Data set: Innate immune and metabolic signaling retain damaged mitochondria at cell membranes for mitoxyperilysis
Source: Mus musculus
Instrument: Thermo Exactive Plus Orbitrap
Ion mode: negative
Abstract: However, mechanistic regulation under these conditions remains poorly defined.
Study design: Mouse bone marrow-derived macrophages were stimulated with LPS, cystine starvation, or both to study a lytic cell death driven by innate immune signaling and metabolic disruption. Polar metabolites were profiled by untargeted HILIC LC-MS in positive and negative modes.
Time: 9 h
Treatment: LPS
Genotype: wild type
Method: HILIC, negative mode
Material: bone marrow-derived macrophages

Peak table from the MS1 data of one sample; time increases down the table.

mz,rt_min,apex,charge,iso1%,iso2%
113.024,9.36,9.1e4,-,-,-
157.051,9.36,8.5e4,-,-,-
248.080,9.40,9.6e5,2,22,-
78.919,9.40,7.7e5,-,-,-
80.917,9.40,6.7e5,-,-,-
208.960,9.40,6.1e5,-,-,-
857.523,9.40,2.4e5,1,60,-
883.538,9.40,2.1e5,-,-,-
85.050,9.40,1.6e5,-,-,-
85.009,9.40,1.5e5,-,-,-
85.022,9.40,1.4e5,-,-,-
268.915,9.40,1.2e5,-,-,-
172.098,9.40,8.0e4,-,-,-
249.078,9.40,7.4e4,-,-,-
249.978,9.40,7.3e4,-,-,-
128.995,9.40,6.1e4,-,-,-
339.200,9.40,5.9e4,-,-,-
382.951,9.40,5.8e4,-,-,-
118.969,9.40,5.4e4,-,-,-
229.948,9.40,5.3e4,-,-,-
832.514,9.40,4.8e4,-,-,-
885.554,9.44,4.9e5,1,60,-
131.071,9.44,3.3e5,-,-,-
145.051,9.44,1.6e5,-,-,-
86.035,9.44,1.1e5,-,-,-
497.167,9.44,8.6e4,-,-,-
158.939,9.44,8.4e4,-,-,-
180.034,9.44,6.4e4,-,-,-
85.051,9.44,6.1e4,-,-,-
772.517,9.44,5.9e4,-,-,-
599.320,9.44,4.9e4,-,-,-
859.539,9.48,3.9e5,1,53,-
85.051,9.48,1.3e5,-,-,-
559.305,9.48,8.5e4,-,-,-
140.986,9.48,5.7e4,-,-,-
328.756,9.48,4.4e4,-,-,-
210.934,9.48,4.2e4,-,-,-
309.091,9.52,5.3e5,1,17,-
537.319,9.52,2.4e5,-,-,-
288.127,9.52,1.4e5,-,-,-
129.004,9.52,1.4e5,-,-,-
160.040,9.52,9.3e4,-,-,-
167.837,9.52,9.2e4,-,-,-
97.066,9.52,6.7e4,-,-,-
375.166,9.52,5.7e4,-,-,-
226.950,9.52,4.8e4,-,-,-
324.104,9.52,4.4e4,-,-,-
833.522,9.56,8.4e5,1,46,-
111.020,9.56,3.7e5,-,-,-
150.887,9.56,3.3e5,-,-,-
557.289,9.56,3.1e5,1,37,-
535.303,9.56,2.5e5,-,-,-
531.272,9.56,2.2e5,1,27,-
533.288,9.56,2.1e5,1,34,-
241.072,9.56,1.5e5,2,32,-
849.555,9.56,1.0e5,1,53,-
319.076,9.56,9.1e4,-,-,-
847.539,9.56,8.9e4,1,61,-
345.068,9.56,7.6e4,-,-,-
326.759,9.56,6.6e4,-,-,-
893.496,9.56,5.6e4,-,-,-
831.505,9.56,5.3e4,-,-,-
136.991,9.56,4.9e4,-,-,-
189.113,9.56,4.3e4,-,-,-
152.884,9.60,3.1e5,-,-,-
523.304,9.60,1.1e5,-,-,-
173.004,9.60,6.9e4,-,-,-
511.304,9.64,6.6e5,1,27,-
567.248,9.64,2.9e5,1,32,36
245.093,9.64,2.1e5,1,21,-
134.061,9.64,2.0e5,-,-,-
154.881,9.64,1.2e5,-,-,-
208.002,9.64,1.2e5,-,-,-
277.119,9.64,1.0e5,-,-,-
300.039,9.64,6.7e4,-,-,-
202.091,9.64,5.5e4,-,-,-
72.993,9.64,4.8e4,-,-,-
404.186,9.64,4.3e4,-,-,-
619.436,9.64,4.1e4,-,-,-
245.096,9.68,9.3e5,1,7,-
807.506,9.68,6.4e5,1,52,-
339.115,9.68,6.0e5,-,-,-
315.057,9.68,4.6e5,1,11,29
349.106,9.68,2.9e5,1,21,38
341.112,9.68,2.2e5,-,-,-
204.066,9.68,2.2e5,-,-,-
805.491,9.68,1.3e5,1,53,-
821.522,9.68,1.1e5,1,44,-
233.093,9.68,9.5e4,-,-,-
337.039,9.68,9.3e4,-,-,-
179.035,9.68,8.5e4,-,-,-
275.107,9.68,8.2e4,-,-,-
169.834,9.68,8.2e4,-,-,-
673.484,9.68,7.7e4,-,-,-
69.034,9.68,7.5e4,-,-,-
529.257,9.68,5.9e4,-,-,-
661.299,9.68,5.8e4,-,-,-
201.077,9.68,4.9e4,-,-,-
342.078,9.68,4.8e4,-,-,-
194.906,9.68,4.2e4,-,-,-
188.093,9.72,8.6e5,1,7,-
507.273,9.72,5.9e5,1,28,-
373.099,9.72,4.1e5,-,-,-
78.919,9.72,3.4e5,-,-,-
810.533,9.72,2.9e5,1,57,-
809.523,9.72,2.3e5,-,-,-
71.050,9.72,2.2e5,-,-,-
495.272,9.72,2.0e5,-,-,-
71.014,9.72,1.5e5,-,-,-
779.476,9.72,1.2e5,-,-,-
398.266,9.72,9.6e4,-,-,-
141.997,9.72,8.7e4,-,-,-
781.491,9.72,7.0e4,-,-,-
302.124,9.72,6.2e4,-,-,-
94.030,9.72,6.1e4,-,-,-
497.288,9.72,5.2e4,-,-,-
152.996,9.72,5.2e4,-,-,-
174.003,9.72,4.9e4,-,-,-
171.832,9.72,4.2e4,-,-,-
875.533,9.72,4.0e4,-,-,-
87.009,9.76,3.9e5,-,-,-
392.183,9.76,3.2e5,1,17,-
181.051,9.76,2.8e5,-,-,-
772.533,9.76,2.4e5,1,53,-
365.164,9.76,1.5e5,-,-,-
360.160,9.76,1.2e5,-,-,-
375.097,9.76,1.2e5,-,-,-
127.005,9.76,8.3e4,-,-,-
130.013,9.76,8.2e4,-,-,-
101.007,9.76,6.8e4,-,-,-
647.467,9.76,6.7e4,-,-,-
899.533,9.76,6.0e4,-,-,-
187.061,9.76,5.4e4,-,-,-
184.098,9.76,5.2e4,-,-,-
152.939,9.76,5.0e4,-,-,-
347.135,9.76,4.4e4,-,-,-
483.273,9.80,9.9e5,1,23,-
748.533,9.80,7.8e5,1,36,-
746.515,9.80,5.2e5,1,59,-
787.536,9.80,3.8e5,-,-,-
750.550,9.80,3.6e5,1,49,-
758.502,9.80,3.4e5,1,33,-
774.549,9.80,3.4e5,1,53,-
812.549,9.80,2.1e5,-,-,-
776.565,9.80,1.4e5,1,70,-
762.523,9.80,1.4e5,-,-,-
335.087,9.80,1.3e5,-,-,-
133.050,9.80,1.3e5,-,-,-
784.517,9.80,1.2e5,1,62,-
351.138,9.80,1.1e5,-,-,-
278.063,9.80,1.0e5,-,-,-
514.284,9.80,9.3e4,-,-,-
428.159,9.80,8.4e4,-,-,-
290.105,9.80,7.7e4,-,-,-
112.040,9.80,7.5e4,-,-,-
285.126,9.80,7.1e4,-,-,-
137.024,9.80,6.8e4,-,-,-
367.133,9.80,5.9e4,-,-,-
400.101,9.80,5.7e4,-,-,-
129.000,9.80,5.2e4,-,-,-
873.518,9.80,4.9e4,-,-,-
86.024,9.80,4.6e4,-,-,-
125.929,9.80,4.5e4,-,-,-
481.257,9.84,9.6e5,1,24,-
722.516,9.84,6.7e5,1,41,-
732.485,9.84,6.3e5,1,40,-
394.144,9.84,2.3e5,1,19,42
134.047,9.84,2.2e5,-,-,-
430.121,9.84,2.1e5,-,-,-
255.114,9.84,1.2e5,-,-,-
398.104,9.84,1.1e5,-,-,-
389.094,9.84,8.3e4,-,-,-
143.071,9.84,8.2e4,-,-,-
780.477,9.84,6.8e4,-,-,-
736.533,9.84,6.4e4,-,-,-
432.118,9.84,5.9e4,-,-,-
721.504,9.84,4.9e4,-,-,-
356.094,9.84,4.6e4,-,-,-
479.241,9.84,4.0e4,-,-,-
820.566,9.88,4.4e5,1,50,30
121.030,9.88,3.1e5,-,-,-
764.528,9.88,1.9e5,1,48,-
158.082,9.88,1.9e5,-,-,-
270.117,9.88,1.8e5,1,16,-
353.118,9.88,1.8e5,-,-,-
734.502,9.88,1.4e5,1,49,-
295.076,9.88,1.3e5,-,-,-
724.532,9.88,1.2e5,1,55,-
169.087,9.88,1.2e5,-,-,-
844.612,9.88,1.1e5,-,-,-
792.558,9.88,1.1e5,-,-,-
752.566,9.88,7.9e4,1,42,-
144.045,9.88,7.8e4,-,-,-
356.104,9.88,7.7e4,-,-,-
296.082,9.88,6.0e4,-,-,-
704.454,9.88,5.6e4,-,-,-
155.002,9.88,5.5e4,-,-,-
766.543,9.92,3.5e5,1,52,89
792.535,9.92,2.7e5,-,-,-
726.547,9.92,2.6e5,1,49,-
780.572,9.92,1.1e5,1,39,-
816.580,9.92,8.8e4,-,-,-
141.924,9.92,4.1e4,-,-,-
223.798,9.92,4.1e4,-,-,-
700.531,9.96,8.1e5,1,42,9
794.551,9.96,8.0e5,1,50,25
766.520,9.96,6.2e5,1,39,26
83.991,9.96,4.8e5,-,-,-
135.895,9.96,4.7e5,-,-,-
125.900,9.96,3.5e5,-,-,-
169.992,9.96,3.4e5,-,-,-
173.082,9.96,2.9e5,-,-,-
818.595,9.96,2.2e5,1,49,-
176.039,9.96,1.6e5,-,-,-
706.469,9.96,1.4e5,1,49,-
698.516,9.96,1.4e5,1,39,-
738.510,9.96,1.4e5,-,-,-
116.973,9.96,1.1e5,-,-,-
279.111,9.96,1.1e5,-,-,-
768.559,9.96,9.7e4,1,65,-
151.061,9.96,7.5e4,-,-,-
138.020,9.96,6.2e4,-,-,-
99.045,9.96,5.9e4,-,-,-
852.511,9.96,5.2e4,-,-,-
804.543,9.96,4.9e4,-,-,-
143.005,9.96,4.7e4,-,-,-
165.056,9.96,4.3e4,-,-,-
274.112,9.96,4.3e4,-,-,-
752.540,9.96,4.2e4,-,-,-
138.890,9.96,4.2e4,-,-,-
742.542,10.00,1.0e6,1,45,-
123.902,10.00,7.0e5,-,-,-
376.134,10.00,2.2e5,-,-,-
132.900,10.00,2.0e5,-,-,-
381.149,10.00,2.0e5,-,-,-
728.563,10.00,1.8e5,1,45,-
672.498,10.00,1.5e5,1,49,-
412.110,10.00,1.4e5,-,-,-
148.044,10.00,1.4e5,-,-,-
219.087,10.00,1.3e5,-,-,-
740.526,10.00,1.3e5,1,62,-
241.083,10.00,1.3e5,-,-,-
137.892,10.00,1.3e5,-,-,-
142.051,10.00,1.1e5,-,-,-
455.242,10.00,1.1e5,-,-,-
792.579,10.00,1.0e5,-,-,-
297.066,10.00,8.1e4,-,-,-
770.533,10.00,7.7e4,-,-,-
746.500,10.00,6.9e4,-,-,-
417.126,10.00,6.8e4,-,-,-
98.025,10.00,6.0e4,-,-,-
149.028,10.00,5.6e4,-,-,-
564.250,10.00,5.1e4,-,-,-
800.500,10.00,4.6e4,-,-,-
213.186,10.00,4.5e4,-,-,-
668.295,10.00,4.0e4,-,-,-
498.289,10.04,8.8e5,1,27,-
716.526,10.04,5.8e5,1,42,10
740.502,10.04,4.6e5,-,-,-
744.558,10.04,4.5e5,1,49,14
138.056,10.04,2.6e5,-,-,-
714.511,10.04,2.3e5,1,43,-
125.899,10.04,2.2e5,-,-,-
192.034,10.04,2.0e5,-,-,-
742.498,10.04,1.2e5,-,-,-
764.549,10.04,9.1e4,-,-,-
141.092,10.04,5.2e4,-,-,-
674.516,10.04,5.2e4,-,-,-
730.542,10.04,4.4e4,-,-,-
141.017,10.08,4.7e5,-,-,-
689.499,10.08,8.6e4,-,-,-
378.149,10.08,7.1e4,-,-,-
126.056,10.08,4.0e4,-,-,-
526.165,10.12,9.0e5,1,29,5
649.301,10.12,7.3e4,1,39,-
552.273,10.12,6.1e4,-,-,-
554.290,10.12,5.3e4,-,-,-
268.801,10.12,4.6e4,-,-,-
89.024,10.16,7.5e5,-,-,-
357.072,10.16,7.4e5,1,11,31
528.273,10.16,1.4e5,1,42,-
215.999,10.16,6.8e4,-,-,-
161.082,10.16,5.6e4,-,-,-
164.839,10.16,4.7e4,-,-,-
741.553,10.16,4.6e4,-,-,-
384.091,10.16,4.6e4,-,-,-
202.054,10.20,2.3e5,-,-,-
343.089,10.20,2.1e5,-,-,-
506.288,10.20,1.7e5,-,-,-
97.029,10.20,1.4e5,-,-,-
345.086,10.20,7.8e4,-,-,-
138.020,10.20,6.9e4,-,-,-
819.619,10.20,5.3e4,-,-,-
314.103,10.20,5.1e4,-,-,-
335.161,10.20,4.5e4,-,-,-
350.080,10.20,4.3e4,-,-,-
375.097,10.20,4.2e4,-,-,-
424.155,10.24,1.5e5,-,-,-
229.134,10.24,7.5e4,-,-,-
265.075,10.24,6.7e4,-,-,-
480.273,10.24,5.4e4,-,-,-
460.131,10.24,4.6e4,-,-,-
765.573,10.28,1.5e5,-,-,-
146.025,10.28,7.7e4,-,-,-
289.123,10.28,5.8e4,-,-,-
789.616,10.28,4.0e4,-,-,-
445.213,10.32,1.8e5,1,19,-
478.294,10.32,1.0e5,-,-,-
481.189,10.32,7.5e4,-,-,-
175.097,10.32,6.7e4,-,-,-
390.171,10.32,6.2e4,-,-,-
759.570,10.32,6.1e4,1,56,-
276.005,10.32,5.3e4,-,-,-
767.569,10.32,4.5e4,-,-,-
853.460,10.32,4.2e4,-,-,-
687.545,10.36,5.4e5,1,50,11
795.499,10.36,2.8e5,1,51,63
735.524,10.36,2.6e5,1,45,-
424.104,10.36,1.5e5,-,-,-
831.590,10.36,8.7e4,1,63,-
206.082,10.36,6.2e4,-,-,-
352.122,10.36,4.6e4,-,-,-
723.524,10.40,3.1e5,1,47,29
410.152,10.40,2.0e5,1,15,35
733.553,10.40,9.8e4,1,39,-
747.568,10.40,8.7e4,1,33,-
460.081,10.40,5.7e4,-,-,-
348.157,10.40,5.6e4,-,-,-
347.135,10.40,4.3e4,-,-,-
709.508,10.44,6.3e5,1,37,32
374.176,10.44,2.8e5,1,15,-
251.092,10.44,1.8e5,-,-,-
323.107,10.44,1.2e5,1,19,-
484.283,10.44,7.0e4,-,-,-
231.081,10.44,6.4e4,-,-,-
659.514,10.44,5.5e4,-,-,-
448.307,10.48,5.7e5,1,34,-
452.278,10.48,1.3e5,-,-,-
434.304,10.48,4.0e4,-,-,-
255.233,10.52,7.5e5,1,13,-
261.091,10.52,7.0e5,1,9,-
307.098,10.52,6.9e5,-,-,-
353.049,10.52,5.5e5,1,18,-
96.922,10.52,5.5e5,-,-,-
283.264,10.52,5.0e5,-,-,-
80.917,10.52,3.9e5,-,-,-
227.067,10.52,1.9e5,-,-,-
164.839,10.52,1.1e5,-,-,-
172.098,10.52,1.0e5,-,-,-
110.976,10.52,7.7e4,-,-,-
185.082,10.52,6.4e4,-,-,-
470.281,10.52,4.9e4,-,-,-
462.257,10.52,4.1e4,-,-,-
329.190,10.56,2.8e5,1,20,-
492.346,10.56,1.5e5,-,-,-
832.517,10.56,1.4e5,-,-,-
111.020,10.56,1.2e5,-,-,-
219.087,10.56,1.2e5,-,-,-
406.199,10.56,1.1e5,-,-,-
442.175,10.56,6.2e4,-,-,-
542.338,10.56,5.1e4,-,-,-
196.029,10.56,4.8e4,-,-,-
235.022,10.56,4.1e4,-,-,-
166.051,10.61,8.8e5,1,6,-
138.056,10.61,4.4e5,1,6,-
893.559,10.61,1.0e5,-,-,-
896.594,10.61,5.5e4,-,-,-
845.636,10.61,4.8e4,-,-,-
440.183,10.61,4.0e4,-,-,-
249.063,10.65,1.0e6,1,9,-
166.018,10.65,4.2e5,-,-,-
238.031,10.65,3.2e5,-,-,-
808.517,10.65,3.1e5,-,-,-
847.652,10.65,2.7e5,1,49,24
806.501,10.65,2.1e5,-,-,-
449.204,10.65,2.0e5,1,24,-
895.575,10.65,1.7e5,1,42,-
101.061,10.65,1.5e5,-,-,-
164.840,10.65,1.3e5,-,-,-
122.061,10.65,1.3e5,-,-,-
838.564,10.65,1.1e5,1,57,-
819.619,10.65,1.1e5,1,43,-
897.592,10.65,1.0e5,1,60,-
208.935,10.65,9.5e4,-,-,-
194.906,10.65,8.3e4,-,-,-
229.029,10.65,6.0e4,-,-,-
93.035,10.65,5.6e4,-,-,-
871.696,10.65,4.8e4,-,-,-
210.932,10.65,4.5e4,-,-,-
820.517,10.65,4.4e4,-,-,-
242.103,10.65,4.0e4,-,-,-
812.548,10.69,8.3e5,1,50,-
869.560,10.69,3.7e5,1,50,-
871.576,10.69,2.2e5,1,46,-
782.501,10.69,1.9e5,1,48,-
74.024,10.69,1.6e5,-,-,-
867.544,10.69,1.6e5,1,59,-
228.043,10.69,1.1e5,-,-,-
821.634,10.69,8.8e4,1,39,-
274.007,10.69,8.4e4,-,-,-
